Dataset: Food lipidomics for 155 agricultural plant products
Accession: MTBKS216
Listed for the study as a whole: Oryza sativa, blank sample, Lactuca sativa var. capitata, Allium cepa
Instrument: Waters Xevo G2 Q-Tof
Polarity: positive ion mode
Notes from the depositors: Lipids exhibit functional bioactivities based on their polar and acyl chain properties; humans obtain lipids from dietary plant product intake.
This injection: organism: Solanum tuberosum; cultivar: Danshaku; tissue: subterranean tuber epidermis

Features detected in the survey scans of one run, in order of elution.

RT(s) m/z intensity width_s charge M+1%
309 651.563 4.4e2 3 - -
309 688.488 4.2e2 3 - -
309 828.621 3.5e2 5 - -
309 844.620 7.6e2 5 - -
309 657.494 5.8e2 4 - -
309 190.958 5.3e2 9 - -
309 611.628 4.4e2 3 - -
309 179.070 3.8e2 5 - -
309 673.491 2.7e2 7 - -
309 664.542 2.6e2 4 - -
310 756.542 9.4e2 9 - -
310 548.464 7.0e2 4 1 43
310 577.508 6.7e2 4 - -
310 562.483 5.8e2 5 - -
310 604.493 4.3e2 3 - -
310 678.571 4.1e2 3 - -
310 653.566 4.0e2 3 - -
310 543.438 3.3e2 4 - -
310 427.376 2.7e2 3 - -
311 534.447 7.6e2 6 - -
311 618.509 6.9e2 3 - -
311 789.606 3.2e2 5 - -
311 155.120 2.5e2 4 - -
311 656.620 4.3e2 4 - -
311 151.125 4.0e2 6 - -
311 279.159 3.9e2 6 - -
311 838.666 3.7e2 6 - -
311 535.458 2.9e2 6 - -
311 668.556 2.6e2 4 - -
312 301.216 3.6e2 4 - -
312 676.592 3.0e2 3 - -
312 801.627 2.5e2 5 - -
312 1000.748 7.5e2 2 - -
312 870.621 9.4e2 5 - -
312 812.664 5.8e2 4 - -
312 147.932 5.5e2 6 - -
312 190.962 3.8e2 3 - -
312 762.604 3.4e2 5 - -
312 209.085 2.4e2 5 - -
313 870.636 9.2e2 5 1 58
313 816.588 4.5e2 5 - -
313 207.157 3.3e2 7 - -
313 603.605 3.2e2 2 - -
313 695.458 2.9e2 5 - -
314 589.557 6.8e2 5 - -
314 171.152 5.9e2 4 - -
314 691.637 5.6e2 5 - -
314 826.639 5.3e2 4 - -
314 802.628 4.5e2 7 1 57
314 677.607 3.4e2 6 - -
314 548.477 2.7e2 3 - -
315 698.637 8.5e2 5 - -
315 1017.766 6.5e2 2 - -
315 757.538 5.8e2 6 - -
315 715.502 4.5e2 10 - -
315 427.367 4.5e2 5 - -
315 580.507 4.4e2 5 - -
315 710.487 3.4e2 4 - -
315 167.036 3.0e2 10 - -
315 788.630 8.9e2 6 - -
315 893.546 5.4e2 4 1 34
315 844.590 5.3e2 6 - -
315 871.620 5.2e2 4 - -
315 716.508 4.4e2 9 - -
315 691.500 4.1e2 5 - -
315 631.568 3.7e2 5 - -
315 778.536 3.2e2 5 - -
316 756.564 9.5e2 3 - -
316 783.556 5.7e2 6 - -
316 155.115 4.8e2 3 - -
316 183.148 4.0e2 12 - -
316 850.693 3.5e2 3 - -
316 760.586 4.6e2 6 - -
316 638.580 3.5e2 4 - -
316 1031.753 3.0e2 2 - -
316 812.588 2.9e2 7 - -
316 684.638 2.6e2 4 - -
316 632.589 2.6e2 5 - -
316 772.577 2.6e2 2 - -
317 785.589 5.3e2 5 - -
317 698.477 3.3e2 4 - -
317 783.589 4.5e2 6 - -
317 313.277 4.1e2 3 - -
317 664.609 3.9e2 4 - -
317 1017.778 3.5e2 2 - -
317 852.640 2.8e2 1 - -
317 147.931 5.6e2 3 - -
317 882.661 3.1e2 2 - -
317 1061.892 2.8e2 2 1 85
318 560.541 4.6e2 2 - -
318 677.602 4.1e2 2 - -
318 781.554 3.7e2 4 - -
318 139.123 3.2e2 7 - -
318 808.585 3.0e2 2 - -
318 295.233 2.7e2 3 - -
318 762.621 2.5e2 3 - -
318 624.565 5.3e2 9 - -
318 817.644 3.0e2 1 - -
318 924.727 2.9e2 2 - -
318 129.102 2.8e2 7 - -
